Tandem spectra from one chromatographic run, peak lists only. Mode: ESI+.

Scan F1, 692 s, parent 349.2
# MZ,Relative
349.2,1.000
159.0,0.339
176.0,0.291
347.2,0.273
349.3,0.260
215.0,0.242
302.9,0.194
198.0,0.164
151.4,0.133

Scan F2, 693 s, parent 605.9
# MZ,Relative
469.9,1.000
226.9,0.593
603.4,0.593
425.9,0.496
285.3,0.478
240.9,0.460
491.3,0.460
401.9,0.434
425.5,0.434
266.0,0.416
334.0,0.416
160.0,0.407
424.3,0.398
149.1,0.372
604.4,0.372
266.0,0.363
305.0,0.363
568.3,0.363
200.3,0.354
428.8,0.354
159.0,0.345
563.8,0.345
385.1,0.336
540.8,0.336
221.1,0.327
499.3,0.327
267.1,0.319
402.9,0.319

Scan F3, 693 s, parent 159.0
# MZ,Relative
146.1,1.000
156.1,0.913
136.0,0.652
145.1,0.652
143.0,0.543
96.1,0.304

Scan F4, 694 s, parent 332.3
# MZ,Relative
332.3,1.000
198.0,0.450
130.0,0.358
200.1,0.342
131.0,0.317
240.3,0.258
292.7,0.258
208.9,0.250
266.0,0.242
332.0,0.225
142.7,0.183
330.7,0.158
332.1,0.150
330.6,0.142
332.3,0.142

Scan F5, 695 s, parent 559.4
# MZ,Relative
559.4,1.000
557.4,0.632
216.9,0.412
122.9,0.346
352.9,0.335
420.9,0.302
375.2,0.275
357.5,0.264
512.9,0.258
339.2,0.247
159.0,0.242
262.9,0.242
427.2,0.236
269.1,0.231
347.2,0.231
203.0,0.225
332.9,0.220
357.1,0.220
240.9,0.209
464.8,0.209
280.5,0.203
554.7,0.198
236.1,0.192
517.3,0.192
147.0,0.187
345.8,0.187
306.7,0.181
308.9,0.176

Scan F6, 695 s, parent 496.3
# MZ,Relative
227.0,1.000
362.9,0.714
159.0,0.477
430.9,0.272
164.9,0.244
277.8,0.212
496.3,0.191
455.1,0.184
274.0,0.159
429.8,0.159
116.0,0.152
303.8,0.152
384.8,0.152
168.1,0.148
327.0,0.148
411.1,0.148
238.6,0.141
300.9,0.141
429.3,0.138
457.1,0.138
447.8,0.134
220.0,0.127
436.3,0.127
397.2,0.124
493.2,0.124
493.5,0.124
294.9,0.120
363.9,0.120

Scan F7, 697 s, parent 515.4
# MZ,Relative
515.4,1.000
513.3,0.820
513.4,0.631
130.0,0.504
135.0,0.496
304.1,0.450
174.9,0.396
243.9,0.396
444.9,0.396
447.3,0.396
340.9,0.369
342.8,0.369
309.2,0.351
159.0,0.342
242.9,0.333
366.8,0.333
244.9,0.315
481.3,0.315
103.2,0.306
302.9,0.306
445.3,0.306
227.0,0.297
365.2,0.297
407.8,0.288
446.9,0.288
513.4,0.288
146.0,0.279
447.9,0.279

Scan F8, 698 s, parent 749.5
# MZ,Relative
749.5,1.000
580.7,0.335
748.0,0.318
272.2,0.312
521.3,0.306
516.7,0.300
685.7,0.288
703.8,0.288
665.0,0.282
444.8,0.271
749.4,0.271
437.2,0.265
544.9,0.259
429.9,0.253
464.7,0.253
747.5,0.253
357.1,0.247
475.9,0.235
446.8,0.229
348.0,0.224
447.9,0.218
666.8,0.218
478.9,0.206
311.3,0.200
683.2,0.200
747.9,0.200
495.3,0.194
519.3,0.188

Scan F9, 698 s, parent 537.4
# MZ,Relative
537.4,1.000
130.0,0.480
534.3,0.423
502.0,0.406
266.0,0.382
333.2,0.374
537.6,0.374
159.0,0.366
215.8,0.366
378.9,0.333
226.9,0.325
118.3,0.317
161.0,0.317
432.9,0.317
467.8,0.317
248.8,0.309
531.0,0.309
537.3,0.309
333.9,0.293
535.5,0.293
327.4,0.285
240.9,0.276
352.9,0.276
322.9,0.260
401.9,0.260
367.3,0.252
537.5,0.252
252.9,0.244

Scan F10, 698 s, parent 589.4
# MZ,Relative
589.4,1.000
226.9,0.602
249.9,0.458
283.9,0.432
479.2,0.407
587.4,0.407
317.9,0.398
431.9,0.390
470.8,0.390
320.9,0.347
381.9,0.347
393.4,0.347
506.8,0.347
159.0,0.339
544.0,0.339
385.8,0.331
457.9,0.331
301.1,0.322
300.9,0.313
322.9,0.305
387.2,0.305
545.8,0.305
554.9,0.305
432.8,0.297
478.9,0.288
548.3,0.288
587.5,0.288
282.9,0.280

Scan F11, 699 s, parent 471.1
# MZ,Relative
471.3,1.000
469.3,0.959
266.0,0.869
468.3,0.636
469.3,0.535
130.0,0.515
226.9,0.495
300.9,0.485
172.1,0.475
184.9,0.455
464.8,0.414
468.5,0.404
271.0,0.394
359.9,0.394
116.1,0.384
323.1,0.384
359.2,0.384
403.9,0.374
452.8,0.374
471.1,0.374
403.4,0.354
267.0,0.344
244.9,0.333
269.0,0.323
459.5,0.313
303.8,0.303
402.2,0.283
398.2,0.242

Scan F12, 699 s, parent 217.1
# MZ,Relative
217.1,1.000
105.4,0.187
121.9,0.180
203.4,0.142
200.9,0.125
217.1,0.125
157.1,0.093
153.0,0.083
201.0,0.045

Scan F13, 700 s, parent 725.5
# MZ,Relative
725.5,1.000
234.2,0.366
721.5,0.354
633.8,0.343
352.8,0.337
550.5,0.326
373.0,0.320
375.5,0.320
555.2,0.320
491.9,0.309
526.7,0.309
685.5,0.297
215.1,0.292
661.3,0.292
352.9,0.280
383.8,0.280
470.3,0.274
527.2,0.274
385.2,0.269
412.8,0.269
286.2,0.263
403.2,0.263
519.0,0.263
216.9,0.257
677.0,0.257
218.9,0.251
285.2,0.251
607.3,0.251

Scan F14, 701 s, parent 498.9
# MZ,Relative
227.0,1.000
159.0,0.313
362.9,0.167
240.9,0.136
185.9,0.120
262.9,0.120
287.1,0.118
294.9,0.118
497.3,0.115
229.0,0.110
110.2,0.108
455.3,0.108
497.3,0.108
184.9,0.103
159.6,0.100
366.7,0.100
252.9,0.097
228.0,0.092
297.0,0.092
496.3,0.092
205.6,0.082
237.4,0.079
229.0,0.077
438.8,0.077
229.8,0.074
390.9,0.074
186.1,0.069
430.9,0.067

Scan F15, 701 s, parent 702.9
# MZ,Relative
227.0,1.000
159.0,0.858
430.9,0.617
362.9,0.538
619.4,0.271
319.8,0.258
367.2,0.246
388.9,0.246
699.0,0.213
216.9,0.204
700.5,0.200
228.0,0.192
495.8,0.192
566.9,0.192
296.1,0.188
146.0,0.183
267.0,0.179
335.2,0.175
294.9,0.171
568.9,0.171
569.5,0.171
700.0,0.171
344.8,0.167
583.7,0.162
475.1,0.158
524.8,0.158
702.8,0.158
197.2,0.154

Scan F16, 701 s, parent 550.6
# MZ,Relative
550.6,1.000
387.2,0.172
456.9,0.163
458.0,0.160
124.4,0.157
548.8,0.151
417.8,0.145
262.9,0.141
481.3,0.132
216.9,0.126
385.2,0.126
299.3,0.123
486.5,0.123
281.9,0.120
439.4,0.120
510.9,0.120
268.1,0.117
299.3,0.117
410.8,0.117
462.8,0.117
395.2,0.114
413.1,0.114
483.3,0.114
310.0,0.111
507.9,0.111
529.2,0.111
315.2,0.108
280.9,0.105

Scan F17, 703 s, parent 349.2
# MZ,Relative
349.2,1.000
215.1,0.460
216.9,0.430
315.1,0.360
249.1,0.350
266.0,0.350
347.2,0.340
335.2,0.290
349.5,0.150
349.4,0.090

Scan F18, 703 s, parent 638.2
# MZ,Relative
227.0,1.000
635.1,0.726
638.2,0.542
430.9,0.446
283.3,0.439
592.8,0.427
266.0,0.420
294.9,0.318
348.9,0.306
635.4,0.299
296.9,0.287
130.0,0.268
185.0,0.261
592.9,0.261
516.8,0.255
561.3,0.255
322.9,0.248
363.9,0.248
402.4,0.248
526.8,0.242
362.9,0.236
369.9,0.236
469.2,0.229
636.4,0.229
636.4,0.229
638.4,0.229
500.9,0.223
591.2,0.223

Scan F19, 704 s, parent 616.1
# MZ,Relative
616.1,1.000
287.0,0.266
581.2,0.256
616.4,0.256
109.1,0.251
448.9,0.246
536.8,0.241
614.2,0.236
412.1,0.231
271.0,0.226
159.0,0.221
221.1,0.221
584.2,0.221
358.1,0.216
277.2,0.211
347.9,0.211
483.8,0.211
96.4,0.206
133.6,0.206
329.2,0.206
614.4,0.206
404.9,0.201
565.8,0.196
613.4,0.196
152.0,0.191
289.0,0.191
613.2,0.191
446.8,0.186

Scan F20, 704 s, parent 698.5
# MZ,Relative
159.0,1.000
226.9,0.952
698.5,0.952
430.9,0.755
634.9,0.503
566.9,0.435
147.7,0.415
362.9,0.381
545.8,0.340
410.8,0.333
565.1,0.313
695.6,0.313
613.7,0.299
696.3,0.299
655.0,0.286
311.3,0.279
632.8,0.279
344.8,0.272
617.9,0.272
518.3,0.265
566.9,0.265
654.7,0.265
655.3,0.265
422.9,0.259
533.8,0.259
161.1,0.252
410.9,0.252
417.2,0.252

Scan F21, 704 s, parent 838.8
# MZ,Relative
838.5,1.000
159.0,0.832
702.9,0.832
774.5,0.792
377.9,0.753
605.6,0.753
294.9,0.728
430.9,0.714
759.7,0.701
412.5,0.675
503.2,0.650
519.3,0.650
745.7,0.650
746.7,0.650
770.9,0.636
773.5,0.611
748.7,0.598
777.3,0.598
465.4,0.585
792.9,0.585
402.9,0.571
412.8,0.571
227.0,0.559
362.9,0.533
772.9,0.533
794.7,0.533
634.9,0.520
755.2,0.520

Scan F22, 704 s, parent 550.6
# MZ,Relative
550.6,1.000
227.0,0.390
548.4,0.378
498.3,0.333
390.2,0.322
261.1,0.294
298.9,0.277
263.0,0.271
366.9,0.254
393.9,0.254
410.8,0.254
444.8,0.249
457.9,0.249
118.9,0.243
485.3,0.232
548.8,0.232
305.2,0.226
313.2,0.226
130.0,0.220
378.9,0.220
496.5,0.215
547.8,0.215
550.6,0.215
298.4,0.198
244.9,0.181
429.3,0.181
266.0,0.169
448.8,0.169

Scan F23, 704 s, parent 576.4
# MZ,Relative
573.4,1.000
576.4,0.755
149.1,0.725
574.4,0.694
371.1,0.643
371.2,0.633
573.9,0.541
301.2,0.479
511.3,0.479
122.6,0.469
132.0,0.459
325.3,0.459
135.0,0.449
284.9,0.439
370.9,0.408
392.9,0.408
446.9,0.408
117.1,0.398
315.3,0.398
489.3,0.398
508.1,0.398
357.9,0.388
238.5,0.367
365.1,0.367
400.9,0.367
574.4,0.367
340.1,0.357
444.9,0.357

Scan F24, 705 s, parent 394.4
# MZ,Relative
394.3,1.000
394.4,0.226
239.9,0.190
392.3,0.190
135.1,0.186
323.9,0.182
324.6,0.172
108.0,0.164
123.9,0.161
251.2,0.157
329.2,0.157
100.1,0.153
312.3,0.153
157.6,0.150
146.0,0.146
392.3,0.142
309.9,0.139
226.9,0.135
258.9,0.131
389.1,0.131
151.0,0.128
347.3,0.124
144.7,0.095
181.7,0.080
146.3,0.047
172.1,0.044

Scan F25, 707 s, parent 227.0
# MZ,Relative
159.0,1.000
227.2,0.681
225.1,0.534
98.2,0.466
210.1,0.331
110.4,0.313
173.0,0.276
147.1,0.258
185.0,0.251
209.1,0.251
185.1,0.233
177.0,0.215
194.1,0.209
227.1,0.209
115.5,0.203
146.0,0.203
106.9,0.178
184.1,0.166
113.6,0.117
226.9,0.110

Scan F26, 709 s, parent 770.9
# MZ,Relative
227.0,1.000
159.0,0.737
716.3,0.553
430.9,0.544
130.0,0.535
498.9,0.526
222.9,0.518
566.9,0.518
767.5,0.509
538.7,0.482
180.0,0.465
291.9,0.447
707.5,0.447
564.8,0.438
198.0,0.430
431.9,0.430
750.9,0.430
566.9,0.421
634.9,0.412
131.8,0.404
661.4,0.404
682.8,0.404
683.6,0.404
315.2,0.395
569.8,0.395
719.3,0.377
761.9,0.377
483.9,0.368

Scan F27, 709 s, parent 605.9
# MZ,Relative
603.4,1.000
198.0,0.758
266.0,0.726
576.4,0.516
488.8,0.468
576.9,0.468
218.9,0.436
327.2,0.419
601.5,0.411
605.5,0.395
388.8,0.387
284.8,0.363
379.2,0.363
401.0,0.355
569.9,0.355
223.1,0.347
130.0,0.339
441.2,0.339
133.0,0.331
159.0,0.314
221.1,0.306
362.9,0.306
420.9,0.306
525.3,0.306
586.5,0.306
402.0,0.298
402.4,0.298
424.9,0.298

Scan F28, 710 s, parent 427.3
# MZ,Relative
227.0,1.000
427.3,0.734
159.0,0.506
158.4,0.428
425.3,0.390
103.6,0.344
136.1,0.344
150.1,0.299
342.8,0.292
362.9,0.286
257.1,0.260
425.2,0.253
197.1,0.247
340.8,0.240
227.0,0.234
425.3,0.221
424.2,0.214
266.0,0.201
378.9,0.201
165.9,0.182
424.4,0.182
202.9,0.175
330.2,0.175
385.2,0.162
324.3,0.143
338.9,0.130
359.1,0.104
300.9,0.065

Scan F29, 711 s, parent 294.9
# MZ,Relative
159.0,1.000
227.0,0.269
117.1,0.172
134.5,0.153
186.6,0.125
190.2,0.125
269.9,0.125
293.1,0.088
163.9,0.072
228.0,0.069
163.4,0.044

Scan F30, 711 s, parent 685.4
# MZ,Relative
648.4,1.000
685.4,0.953
303.2,0.938
302.7,0.891
681.0,0.875
343.4,0.859
540.3,0.812
677.5,0.812
282.1,0.766
620.4,0.766
653.4,0.766
343.2,0.734
414.8,0.703
284.8,0.688
328.8,0.672
175.0,0.641
282.0,0.641
682.5,0.641
685.7,0.641
313.9,0.625
460.8,0.625
310.0,0.609
134.0,0.594
325.2,0.594
160.5,0.578
486.8,0.578
642.8,0.578
362.9,0.562

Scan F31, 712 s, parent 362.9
# MZ,Relative
159.0,1.000
227.0,0.986
140.3,0.192
296.0,0.161
360.4,0.157
96.2,0.154
207.9,0.154
361.1,0.154
152.7,0.147
262.2,0.147
192.9,0.143
177.0,0.133
143.5,0.129
260.5,0.129
361.2,0.129
295.1,0.126
135.1,0.122
363.3,0.122
228.0,0.119
361.3,0.119
139.4,0.115
360.2,0.115
363.2,0.115
107.1,0.112
193.7,0.112
363.3,0.105
328.3,0.098
206.3,0.094

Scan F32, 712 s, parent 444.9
# MZ,Relative
379.9,1.000
443.3,0.964
227.0,0.868
243.9,0.747
242.9,0.626
293.0,0.566
135.0,0.494
310.0,0.470
381.2,0.470
308.9,0.458
443.3,0.458
271.0,0.434
265.0,0.422
240.9,0.410
159.0,0.397
311.9,0.397
331.2,0.397
290.2,0.386
244.9,0.374
308.8,0.374
300.9,0.361
442.2,0.361
359.9,0.325
425.3,0.325
294.9,0.313
443.2,0.313
274.8,0.289
442.3,0.277

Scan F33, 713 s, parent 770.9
# MZ,Relative
227.0,1.000
498.9,0.769
566.9,0.496
701.6,0.471
359.3,0.455
685.8,0.446
392.7,0.430
722.3,0.421
203.1,0.405
337.2,0.405
308.9,0.388
635.2,0.380
227.8,0.372
159.0,0.347
659.8,0.347
430.9,0.339
508.9,0.339
701.3,0.339
703.6,0.331
412.9,0.322
704.8,0.322
537.9,0.314
549.6,0.306
641.5,0.306
706.3,0.306
702.3,0.298
728.3,0.298
767.5,0.298

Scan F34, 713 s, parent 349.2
# MZ,Relative
349.2,1.000
349.2,0.456
329.3,0.291
347.2,0.285
279.2,0.279
302.9,0.272
164.9,0.247
278.2,0.190
267.0,0.184
304.3,0.177
347.3,0.152

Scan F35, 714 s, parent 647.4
# MZ,Relative
647.4,1.000
647.5,0.603
312.9,0.562
159.0,0.555
430.9,0.527
534.9,0.411
645.5,0.404
558.8,0.397
378.9,0.384
580.4,0.377
354.9,0.363
483.9,0.343
617.4,0.343
556.8,0.322
431.8,0.315
352.9,0.308
203.7,0.294
240.9,0.294
131.0,0.288
421.1,0.288
353.8,0.281
447.9,0.281
466.9,0.281
536.8,0.281
586.8,0.281
331.9,0.274
227.0,0.267
447.0,0.267

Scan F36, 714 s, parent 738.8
# MZ,Relative
227.0,1.000
735.5,0.563
341.4,0.505
518.6,0.495
211.1,0.485
381.3,0.476
736.4,0.476
266.0,0.466
294.9,0.456
672.3,0.456
443.3,0.447
500.3,0.447
554.4,0.447
231.2,0.417
453.3,0.417
289.8,0.408
367.8,0.408
712.3,0.408
560.8,0.398
330.9,0.388
357.2,0.388
579.8,0.388
199.0,0.379
305.8,0.379
622.8,0.379
728.7,0.379
209.1,0.369
661.2,0.369

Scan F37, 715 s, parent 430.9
# MZ,Relative
227.0,1.000
159.0,0.193
294.9,0.111
429.3,0.107
160.0,0.096
304.9,0.092
431.2,0.090
300.9,0.088
431.3,0.083
158.3,0.079
222.9,0.073
322.9,0.073
384.8,0.073
387.0,0.073
410.0,0.066
245.2,0.064
157.9,0.062
362.9,0.062
179.5,0.060
312.3,0.060
331.6,0.058
160.2,0.056
208.0,0.045

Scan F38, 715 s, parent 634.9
# MZ,Relative
227.0,1.000
362.9,0.996
498.9,0.507
430.9,0.440
228.0,0.326
159.0,0.313
631.1,0.313
633.1,0.313
632.1,0.308
333.9,0.238
229.4,0.234
569.3,0.216
266.0,0.211
306.0,0.211
346.9,0.207
631.9,0.207
594.7,0.203
216.9,0.198
454.9,0.198
499.9,0.189
500.9,0.189
609.4,0.189
294.9,0.185
469.9,0.185
630.8,0.185
292.9,0.181
316.1,0.176
110.1,0.172

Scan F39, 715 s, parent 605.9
# MZ,Relative
603.4,1.000
570.4,0.698
430.9,0.663
222.0,0.616
379.1,0.616
294.9,0.581
437.5,0.570
130.0,0.558
333.9,0.558
557.8,0.535
267.5,0.512
498.4,0.512
201.0,0.500
227.0,0.500
402.0,0.488
404.9,0.477
402.9,0.465
307.1,0.454
605.9,0.454
369.9,0.442
603.5,0.442
249.2,0.430
403.3,0.430
472.2,0.430
517.4,0.430
441.3,0.419
469.4,0.419
603.8,0.419

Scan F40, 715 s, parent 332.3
# MZ,Relative
130.0,1.000
266.0,0.775
332.3,0.633
240.3,0.479
332.3,0.449
317.2,0.428
159.0,0.418
237.0,0.357
332.2,0.337
266.0,0.306
232.8,0.286
176.1,0.214
238.9,0.153
198.0,0.102

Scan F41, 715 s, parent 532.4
# MZ,Relative
227.0,1.000
529.4,0.769
530.4,0.725
108.0,0.714
532.4,0.616
532.4,0.604
262.9,0.561
366.1,0.527
464.0,0.517
522.4,0.505
164.9,0.484
294.9,0.462
395.3,0.462
404.3,0.418
130.0,0.406
347.9,0.406
395.9,0.406
529.4,0.406
437.9,0.396
240.9,0.385
242.9,0.374
266.0,0.374
329.3,0.374
530.4,0.374
396.9,0.363
530.5,0.363
529.5,0.352
532.5,0.352

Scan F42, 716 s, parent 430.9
# MZ,Relative
227.0,1.000
159.0,0.268
429.3,0.228
362.9,0.163
228.0,0.121
227.0,0.119
428.4,0.114
216.9,0.107
389.2,0.105
153.8,0.103
185.0,0.100
300.1,0.098
390.2,0.096
143.0,0.093
363.2,0.091
106.3,0.086
388.4,0.086
428.3,0.086
311.3,0.084
369.1,0.084
430.8,0.079
429.3,0.077
158.6,0.072
226.8,0.068
360.2,0.065
415.2,0.065
431.2,0.065
170.4,0.058

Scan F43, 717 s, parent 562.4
# MZ,Relative
430.9,1.000
559.4,0.805
159.0,0.604
227.0,0.604
560.5,0.514
362.9,0.508
433.4,0.318
312.9,0.302
431.0,0.302
562.4,0.268
560.4,0.262
242.9,0.257
559.5,0.257
240.9,0.251
343.0,0.229
426.0,0.229
446.9,0.229
497.9,0.224
560.2,0.224
562.4,0.224
308.9,0.218
310.9,0.212
313.9,0.212
371.2,0.212
403.8,0.212
384.8,0.207
357.1,0.201
253.6,0.196

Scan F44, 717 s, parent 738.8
# MZ,Relative
738.5,1.000
736.5,0.493
735.5,0.473
672.8,0.426
299.3,0.406
267.0,0.378
736.1,0.365
469.9,0.344
159.0,0.338
537.7,0.338
286.8,0.331
738.6,0.331
148.9,0.318
396.9,0.318
669.8,0.318
495.3,0.311
467.3,0.304
675.6,0.304
407.3,0.297
453.2,0.291
712.5,0.291
736.0,0.291
243.9,0.284
494.4,0.284
271.0,0.277
498.9,0.277
575.9,0.277
505.2,0.270

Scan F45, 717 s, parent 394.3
# MZ,Relative
394.3,1.000
227.0,0.266
159.0,0.261
104.7,0.230
175.0,0.216
134.1,0.212
160.0,0.203
377.2,0.203
123.9,0.198
358.0,0.198
362.7,0.194
130.0,0.189
394.2,0.185
379.8,0.180
329.2,0.162
392.3,0.153
353.1,0.144
228.8,0.126
258.0,0.126
241.2,0.117
355.3,0.117
323.3,0.108
356.1,0.108
245.1,0.104
324.5,0.086
322.3,0.072
156.1,0.068
222.9,0.059

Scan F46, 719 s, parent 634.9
# MZ,Relative
430.9,1.000
227.0,0.704
159.0,0.617
362.9,0.536
632.1,0.316
635.1,0.271
632.8,0.260
270.9,0.255
432.0,0.250
406.8,0.240
544.8,0.240
632.2,0.235
431.9,0.230
218.1,0.224
632.4,0.224
262.9,0.219
631.4,0.214
551.8,0.209
322.9,0.204
631.1,0.204
634.9,0.204
635.1,0.204
294.9,0.199
585.4,0.199
321.1,0.194
460.8,0.194
363.9,0.189
631.1,0.184

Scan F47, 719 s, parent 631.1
# MZ,Relative
631.1,1.000
227.0,0.835
362.9,0.640
631.4,0.422
160.7,0.276
228.0,0.262
548.8,0.240
295.0,0.227
458.0,0.222
598.9,0.218
589.7,0.213
601.4,0.213
628.9,0.213
431.9,0.209
159.0,0.204
341.0,0.196
527.9,0.196
629.4,0.196
169.0,0.191
583.8,0.191
599.9,0.187
503.3,0.182
563.9,0.182
623.5,0.182
294.9,0.178
628.4,0.178
118.8,0.173
317.9,0.173

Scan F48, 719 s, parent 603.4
# MZ,Relative
469.9,1.000
227.0,0.778
603.4,0.587
362.9,0.571
159.0,0.452
600.5,0.437
401.9,0.397
402.0,0.389
555.9,0.389
467.8,0.373
294.9,0.357
477.3,0.333
329.2,0.325
430.9,0.317
520.8,0.317
106.4,0.310
474.8,0.310
555.9,0.310
286.9,0.294
266.0,0.278
465.2,0.278
465.8,0.270
601.5,0.262
603.3,0.262
311.9,0.246
445.3,0.246
537.1,0.246
539.3,0.238

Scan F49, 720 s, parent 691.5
# MZ,Relative
691.5,1.000
420.9,0.557
362.9,0.477
130.0,0.436
591.3,0.429
689.5,0.429
213.1,0.403
351.2,0.383
216.9,0.376
429.8,0.356
488.9,0.356
418.9,0.342
656.9,0.335
227.0,0.315
484.9,0.315
576.5,0.315
216.9,0.309
266.0,0.309
159.0,0.302
420.9,0.302
285.0,0.289
505.8,0.289
558.8,0.289
617.8,0.289
453.1,0.282
430.9,0.275
584.8,0.275
487.9,0.269

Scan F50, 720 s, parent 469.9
# MZ,Relative
266.0,1.000
467.8,0.471
130.0,0.318
170.4,0.300
227.0,0.294
239.0,0.282
467.5,0.265
468.4,0.265
467.2,0.259
215.1,0.241
378.8,0.235
266.4,0.224
236.9,0.194
406.9,0.188
331.1,0.182
371.2,0.171
102.1,0.165
204.6,0.159
320.9,0.159
395.1,0.147
274.1,0.141
399.8,0.141
401.0,0.141
266.7,0.129
154.9,0.118
268.2,0.076
333.2,0.047

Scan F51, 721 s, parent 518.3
# MZ,Relative
518.4,1.000
515.4,0.825
379.9,0.800
243.9,0.700
226.9,0.592
516.4,0.550
311.9,0.400
142.9,0.392
159.0,0.392
177.1,0.383
326.2,0.375
317.0,0.358
311.1,0.342
108.0,0.333
385.9,0.317
454.2,0.317
330.8,0.308
515.4,0.308
315.9,0.292
417.1,0.292
518.3,0.283
148.9,0.267
449.9,0.267
384.4,0.258
385.2,0.258
482.8,0.250
244.3,0.242
362.9,0.242

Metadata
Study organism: Montastraea annularis
Instrument: maXis
Method: maXis
Title: M annularis microbial community isolates
Keywords: proteomics
Repository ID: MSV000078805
